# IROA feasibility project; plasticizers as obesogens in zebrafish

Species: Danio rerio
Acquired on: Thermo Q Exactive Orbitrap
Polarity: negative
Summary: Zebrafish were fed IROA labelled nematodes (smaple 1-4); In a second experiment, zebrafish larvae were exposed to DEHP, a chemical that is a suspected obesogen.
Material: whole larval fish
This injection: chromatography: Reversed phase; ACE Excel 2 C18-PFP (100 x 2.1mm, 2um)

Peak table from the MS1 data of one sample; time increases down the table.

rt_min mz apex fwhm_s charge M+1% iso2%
3.40 89.075 1.2e5 2 - - -
3.40 204.980 5.6e4 170 - - -
3.40 238.025 2.3e4 2 - - -
3.40 354.014 2.1e4 4 - - -
3.40 322.061 2.0e4 3 - - -
3.40 308.930 2.2e4 2 - - -
3.41 210.972 3.9e4 5 - - -
3.41 530.879 2.7e4 1 - - -
3.41 318.829 1.8e4 2 - - -
3.41 254.073 1.4e5 5 - - -
3.41 132.995 8.6e4 6 - - -
3.41 383.123 3.0e4 3 - - -
3.41 360.033 2.4e4 4 - - -
3.42 148.954 4.8e4 7 - - -
3.42 310.025 4.6e4 5 - - -
3.42 292.044 3.5e4 4 - - -
3.42 242.067 3.1e4 4 - - -
3.42 248.087 2.8e4 3 - - -
3.42 298.064 2.7e4 3 - - -
3.42 131.998 2.5e4 5 - - -
3.42 100.988 8.0e4 5 - - -
3.42 316.044 5.3e4 5 - - -
3.42 389.143 3.6e4 3 - - -
3.42 212.967 2.0e4 5 - - -
3.42 117.019 1.8e4 4 - - -
3.43 187.090 2.6e4 4 - - -
3.43 244.045 2.2e4 2 - - -
3.43 148.990 2.3e4 4 - - -
3.43 290.947 2.2e4 3 - - -
3.44 263.939 2.0e4 1 - - -
3.44 111.973 2.7e4 2 - - -
3.46 88.902 5.9e4 2 - - -
3.46 118.987 4.6e4 168 - - -
3.46 129.019 1.3e5 5 - - -
3.46 89.075 1.1e5 2 - - -
3.46 88.899 1.0e5 1 - - -
3.46 178.977 2.0e4 4 - - -
3.47 100.988 6.0e4 2 - - -
3.48 340.937 1.8e4 3 - - -
3.49 121.030 2.9e4 25 - - -
3.49 150.962 2.4e4 6 - - -
3.49 203.983 1.9e4 1 - - -
3.50 89.076 4.3e4 2 - - -
3.50 248.960 2.6e4 2 - - -
3.50 238.878 2.5e4 1 - - -
3.51 100.988 5.8e4 1 - - -
3.51 222.936 2.3e4 2 - - -
3.51 208.917 2.2e4 2 - - -
3.52 100.988 5.8e4 2 - - -
3.52 111.973 2.6e4 2 - - -
3.52 330.923 2.0e4 1 - - -
3.53 89.075 1.4e5 2 - - -
3.53 115.015 2.2e4 2 - - -
3.53 352.931 2.0e4 2 - - -
3.53 144.976 2.5e4 2 - - -
3.54 219.893 2.2e4 2 - - -
3.54 100.988 6.1e4 1 - - -
3.55 259.876 3.0e4 6 - - -
3.55 328.907 2.3e4 8 - - -
3.56 308.915 2.0e4 1 - - -
3.57 446.899 1.9e4 2 - - -
3.58 222.936 2.3e4 2 - - -
3.58 100.988 6.4e4 3 - - -
3.58 88.901 8.3e4 2 - - -
3.59 92.007 6.8e4 12 - - -
3.59 231.978 2.0e4 3 - - -
3.59 130.014 2.0e4 3 - - -
3.59 314.037 1.0e5 4 - - -
3.59 268.033 3.9e4 5 - - -
3.59 179.045 3.3e4 4 - - -
3.60 246.025 3.6e4 5 - - -
3.60 307.995 2.4e4 2 - - -
3.61 248.040 2.1e4 3 - - -
3.61 88.899 1.3e5 2 - - -
3.61 100.988 6.9e4 1 - - -
3.61 224.042 2.4e4 4 - - -
3.63 222.947 2.3e4 2 - - -
3.63 127.040 1.9e4 3 - - -
3.63 145.051 1.4e5 5 - - -
3.63 321.048 7.4e4 5 1 9 -
3.63 144.923 1.9e4 5 - - -
3.64 246.970 2.4e4 4 - - -
3.65 340.936 2.1e4 1 - - -
3.66 89.076 1.0e5 2 - - -
3.66 88.899 1.1e5 1 - - -
3.66 92.007 6.3e4 7 - - -
3.67 100.988 6.1e4 4 - - -
3.70 140.986 3.1e4 2 - - -
3.71 184.970 2.2e4 4 - - -
3.72 100.988 6.5e4 5 - - -
3.72 340.937 1.8e4 2 - - -
3.72 88.901 1.2e5 1 - - -
3.73 78.958 2.2e4 1 - - -
3.74 88.899 1.1e5 2 - - -
3.74 374.911 1.8e4 2 - - -
3.75 208.917 2.1e4 5 - - -
3.75 89.076 1.1e5 1 - - -
3.76 310.931 2.6e4 1 - - -
3.76 308.914 2.2e4 3 - - -
3.76 330.923 2.2e4 1 - - -
3.77 92.007 6.1e4 5 - - -
3.77 208.947 2.7e4 6 - - -
3.77 178.958 2.4e4 8 - - -
3.78 307.928 4.5e4 239 - - -
3.78 89.075 1.2e5 1 - - -
3.78 88.901 7.0e4 2 - - -
3.78 202.941 6.3e4 237 - - -
3.79 238.878 2.0e4 1 - - -
3.79 198.894 1.9e4 1 - - -
3.80 100.988 6.6e4 3 - - -
3.80 530.879 2.3e4 1 - - -
3.81 104.953 2.4e4 5 - - -
3.81 248.960 2.4e4 15 - - -
3.82 230.114 2.4e4 4 - - -
3.83 88.899 9.7e4 2 - - -
3.83 315.066 2.9e4 4 - - -
3.84 89.077 2.5e4 2 - - -
3.84 100.988 6.0e4 2 - - -
3.84 374.912 1.9e4 2 - - -
3.85 231.978 2.3e4 2 - - -
3.86 148.025 2.0e4 5 - - -
3.86 89.075 1.2e5 5 - - -
3.87 88.901 1.1e5 2 - - -
3.89 208.917 2.2e4 5 - - -
3.91 100.988 6.6e4 5 - - -
3.91 98.024 2.0e4 4 - - -
3.92 308.915 2.0e4 2 - - -
3.92 144.945 1.9e4 3 - - -
3.93 88.901 6.8e4 1 - - -
3.94 89.077 5.0e4 2 - - -
3.94 96.960 1.0e5 10 - - -
3.95 89.011 1.2e5 3 - - -
3.95 198.894 2.0e4 3 - - -
3.96 178.977 2.7e4 27 - - -
3.98 100.988 6.6e4 2 - - -
3.99 89.075 1.2e5 2 - - -
3.99 88.899 1.0e5 1 - - -
3.99 78.958 1.8e4 4 - - -
3.99 144.923 2.2e4 2 - - -
4.00 88.901 7.5e4 2 - - -
4.00 89.076 7.1e4 1 - - -
4.00 284.918 4.2e4 188 - - -
4.01 88.966 1.4e5 3 - - -
4.02 117.056 4.5e4 5 - - -
4.03 89.076 1.3e5 1 - - -
4.03 268.953 2.9e4 13 - - -
4.04 100.988 6.4e4 4 - - -
4.05 302.899 2.3e4 2 - - -
4.06 84.990 1.2e5 391 - - -
4.06 88.899 1.1e5 2 - - -
4.06 89.074 1.1e5 2 - - -
4.08 89.011 1.2e5 3 - - -
4.09 100.988 6.0e4 1 - - -
4.10 248.960 2.8e4 13 - - -
4.10 224.963 3.7e4 10 - - -
4.10 256.903 2.2e4 1 - - -
4.11 146.946 4.7e4 200 - - -
4.11 328.907 2.8e4 2 - - -
4.11 219.893 1.9e4 1 - - -
4.11 78.958 2.0e4 3 - - -
4.11 144.976 2.1e4 4 - - -
4.12 130.014 2.1e4 1 - - -
4.13 100.988 7.4e4 3 - - -
4.13 246.944 2.6e4 2 - - -
4.14 530.879 2.4e4 10 - - -
4.16 88.901 1.1e5 1 - - -
4.16 92.007 6.6e4 36 - - -
4.16 166.924 2.8e4 4 - - -
4.16 198.894 1.9e4 5 - - -
4.17 100.988 5.2e4 1 - - -
4.17 238.878 2.0e4 2 - - -
4.19 89.075 1.2e5 2 - - -
4.19 310.931 2.1e4 2 - - -
4.20 138.965 3.7e4 131 - - -
4.20 340.938 2.3e4 5 - - -
4.22 302.899 2.1e4 1 - - -
4.23 89.075 1.1e5 1 - - -
4.23 88.899 1.0e5 3 - - -
4.23 88.901 6.8e4 3 - - -
4.24 100.988 6.2e4 5 - - -
4.26 78.958 2.1e4 2 - - -
4.27 72.992 1.4e5 1 - - -
4.27 100.988 5.2e4 1 - - -
4.28 178.977 2.3e4 28 - - -
4.28 222.947 2.6e4 14 - - -
4.29 100.988 6.8e4 1 - - -
4.30 89.011 1.1e5 7 - - -
4.31 82.971 1.9e4 4 - - -
4.32 259.876 3.3e4 2 - - -
4.32 89.075 1.1e5 3 - - -
4.32 144.975 2.2e4 6 - - -
4.33 89.076 6.0e4 1 - - -
4.33 88.901 4.5e4 2 - - -
4.33 100.988 6.7e4 4 - - -
4.34 208.917 2.4e4 3 - - -
4.36 100.985 2.5e4 2 - - -
4.36 418.904 1.0e5 245 - - -
4.37 89.075 1.4e5 1 - - -
4.37 88.899 1.2e5 2 - - -
4.37 100.988 6.9e4 2 - - -
4.37 89.076 6.8e4 1 - - -
4.39 178.957 2.5e4 2 - - -
4.40 148.025 2.8e4 2 - - -
4.40 340.938 2.2e4 2 - - -
4.41 184.970 2.2e4 1 - - -
4.42 100.988 7.1e4 2 - - -
4.42 88.901 7.7e4 1 - - -
4.43 263.939 2.0e4 2 - - -
4.44 221.941 2.6e4 4 - - -
4.44 211.981 1.9e4 1 - - -
4.45 144.923 2.1e4 2 - - -
4.45 219.893 2.1e4 4 - - -
4.45 93.008 3.7e4 20 - - -
4.46 156.963 2.4e4 1 - - -
4.47 170.941 3.4e4 3 - - -
4.47 100.988 7.8e4 5 - - -
4.47 92.007 6.0e4 5 - - -
4.47 259.876 2.5e4 4 - - -
4.49 328.907 2.5e4 3 - - -
4.50 88.899 1.4e5 2 - - -
4.51 89.075 1.3e5 4 - - -
4.53 178.977 2.2e4 11 - - -
4.53 238.878 2.0e4 3 - - -
4.53 208.917 2.4e4 2 - - -
4.54 100.988 6.5e4 3 - - -
4.54 229.963 1.9e4 1 - - -
4.54 148.025 2.2e4 3 - - -
4.55 424.921 4.7e4 153 - - -
4.55 92.007 6.0e4 6 - - -
4.57 88.966 1.3e5 5 - - -
4.58 144.945 2.1e4 2 - - -
4.58 231.978 1.9e4 2 - - -
4.61 172.970 3.6e4 25 - - -
4.62 100.988 7.0e4 5 - - -
4.63 88.899 1.2e5 2 - - -
4.63 259.876 2.9e4 3 - - -
4.63 330.922 2.3e4 1 - - -
4.63 111.973 2.3e4 7 - - -
4.63 374.912 2.2e4 2 - - -
4.63 88.901 1.0e5 2 - - -
4.64 308.915 2.0e4 3 - - -
4.64 340.937 2.8e4 1 - - -
4.66 219.893 2.4e4 4 - - -
4.66 131.035 3.5e4 6 - - -
4.67 89.074 1.3e5 2 - - -
4.67 176.961 2.4e4 2 - - -
4.67 100.988 7.1e4 3 - - -
4.68 89.076 1.3e5 2 - - -
4.68 88.901 9.0e4 1 - - -
4.69 92.007 6.3e4 5 - - -
4.70 100.988 6.4e4 1 - - -
4.70 238.877 1.9e4 1 - - -
4.71 89.075 7.8e4 1 - - -
4.71 334.920 6.5e4 238 - - -
4.72 88.899 1.3e5 3 - - -
4.73 100.988 6.6e4 2 - - -
4.73 103.003 2.2e4 2 - - -
4.73 88.901 8.3e4 3 - - -
4.74 202.970 3.3e4 17 - - -
4.74 328.907 2.4e4 7 - - -
4.75 100.988 5.9e4 1 - - -
4.76 116.987 4.0e4 2 - - -
4.76 246.944 2.3e4 4 - - -
4.76 100.988 6.2e4 1 - - -
4.76 312.895 3.0e4 6 - - -
4.77 298.916 2.4e4 2 - - -
4.78 290.947 2.5e4 5 - - -
4.78 89.076 6.6e4 2 - - -
4.79 246.970 2.1e4 4 - - -
4.80 100.988 6.5e4 2 - - -
4.82 100.988 6.4e4 2 - - -
4.84 248.960 2.8e4 5 - - -
4.84 111.973 2.3e4 4 - - -
4.84 104.953 2.3e4 2 - - -
4.84 313.945 1.9e4 5 - - -
4.85 89.075 1.2e5 2 - - -
4.85 88.899 1.2e5 1 - - -
4.85 140.986 2.1e4 6 - - -
4.86 88.901 7.1e4 4 - - -
4.86 221.941 2.5e4 4 - - -
4.86 144.976 2.2e4 3 - - -
4.87 132.030 2.5e4 9 - - -
4.87 530.880 2.2e4 1 - - -
4.88 92.007 6.3e4 16 - - -
4.88 100.988 6.2e4 5 - - -
4.89 240.928 8.0e4 264 - - -
4.90 88.966 1.4e5 1 - - -
4.90 88.902 5.3e4 1 - - -
4.91 88.899 1.2e5 2 - - -
4.91 128.980 7.7e4 256 - - -
4.92 178.977 2.8e4 12 - - -
4.93 440.885 2.1e4 2 - - -
4.93 89.011 1.2e5 2 - - -
4.93 100.988 6.9e4 2 - - -
4.95 156.962 2.2e4 3 - - -
4.96 88.901 8.6e4 2 - - -
4.97 176.961 2.4e4 3 - - -
4.98 100.988 6.7e4 2 - - -
4.98 178.949 2.7e4 14 - - -
4.99 72.992 1.4e5 6 - - -
5.00 100.988 6.6e4 1 - - -
5.01 219.893 2.0e4 2 - - -
5.02 88.965 1.4e5 8 - - -
5.02 256.903 2.1e4 2 - - -
5.02 89.076 3.7e4 3 - - -
5.02 100.988 6.2e4 1 - - -
5.04 170.020 2.2e4 6 - - -
5.04 238.891 4.5e4 215 - - -
5.05 100.988 6.3e4 4 - - -
5.05 88.899 1.1e5 1 - - -
5.06 103.003 2.1e4 2 - - -
5.06 144.923 2.1e4 2 - - -
5.06 308.930 2.2e4 1 - - -
5.08 156.962 2.0e4 4 - - -
5.09 100.985 2.6e4 2 - - -
5.10 198.894 1.9e4 2 - - -
5.11 120.002 1.9e4 2 - - -
5.12 100.988 6.7e4 2 - - -
5.12 88.899 1.0e5 1 - - -
5.13 340.936 2.3e4 1 - - -
5.13 88.901 9.9e4 1 - - -
5.13 150.962 2.7e4 1 - - -
5.14 72.992 1.4e5 2 - - -
5.14 89.011 8.2e4 2 - - -
5.14 78.958 2.2e4 3 - - -
5.14 290.933 1.8e4 2 - - -
5.16 88.901 9.9e4 1 - - -
5.17 100.988 7.2e4 4 - - -
5.17 208.917 2.2e4 2 - - -
5.18 89.076 9.3e4 2 - - -
5.19 118.992 2.3e4 7 - - -
5.20 89.074 1.4e5 1 - - -
5.20 88.899 1.2e5 2 - - -
5.20 88.901 9.2e4 1 - - -
5.23 100.988 7.4e4 4 - - -
5.24 92.007 6.6e4 21 - - -
5.25 172.970 3.0e4 20 - - -
5.27 88.901 8.5e4 1 - - -
5.29 100.988 5.9e4 1 - - -
5.29 246.971 2.2e4 3 - - -
5.29 198.894 1.9e4 4 - - -
5.31 100.988 6.9e4 5 - - -
5.32 120.002 1.9e4 2 - - -
5.32 144.976 2.2e4 2 - - -
5.33 88.898 1.2e5 1 - - -
5.34 88.901 1.2e5 2 - - -
5.34 382.031 2.3e4 5 - - -
5.34 364.051 4.6e4 7 - - -
5.34 132.995 3.4e4 18 - - -
5.34 219.893 2.3e4 1 - - -
5.35 89.074 1.2e5 1 - - -
5.36 208.048 2.0e4 5 - - -
5.36 184.970 1.9e4 1 - - -
5.36 259.875 3.2e4 3 - - -
5.36 310.032 1.9e4 2 - - -
5.37 298.916 3.6e4 8 - - -
5.37 254.089 3.9e4 7 - - -
5.37 290.948 2.5e4 3 - - -
5.37 231.978 2.3e4 3 - - -
5.38 344.084 2.1e4 3 - - -
5.38 343.074 7.4e4 7 - - -
5.38 134.994 1.2e5 244 - - -
5.38 320.060 8.3e4 7 - - -
5.39 222.936 2.1e4 4 - - -
5.40 162.988 1.9e4 2 - - -
5.41 100.988 7.6e4 3 - - -
5.41 88.899 1.1e5 4 - - -
5.42 330.922 1.8e4 1 - - -
5.43 100.988 7.0e4 4 - - -
5.44 530.880 2.3e4 5 - - -
5.44 144.976 2.2e4 1 - - -
5.44 156.963 2.3e4 4 - - -
5.47 88.901 9.6e4 2 - - -
5.47 328.907 2.7e4 5 - - -
5.48 115.999 1.9e4 2 - - -
5.48 340.938 2.6e4 2 - - -
5.49 246.944 2.3e4 1 - - -
5.49 178.977 2.2e4 6 - - -
5.50 221.941 2.2e4 4 - - -
5.51 78.958 2.2e4 1 - - -
5.51 82.971 2.0e4 2 - - -
5.52 100.988 7.1e4 3 - - -
5.52 92.007 6.5e4 16 - - -
5.53 256.955 4.3e4 29 - - -
5.54 100.988 6.5e4 1 - - -
5.59 100.988 6.8e4 3 - - -
5.59 169.014 2.6e4 5 - - -
5.59 248.960 2.2e4 4 - - -
5.61 184.970 2.1e4 1 - - -
5.61 88.899 1.4e5 1 - - -
5.61 150.962 2.1e4 1 - - -
5.62 88.902 7.5e4 2 - - -
5.62 219.893 2.3e4 1 - - -
5.62 100.988 5.9e4 1 - - -
5.62 374.912 2.1e4 1 - - -
5.64 89.076 6.8e4 2 - - -
5.64 100.988 6.2e4 1 - - -
5.64 103.999 2.0e4 2 - - -
5.64 446.901 1.9e4 2 - - -
5.66 100.988 6.0e4 3 - - -
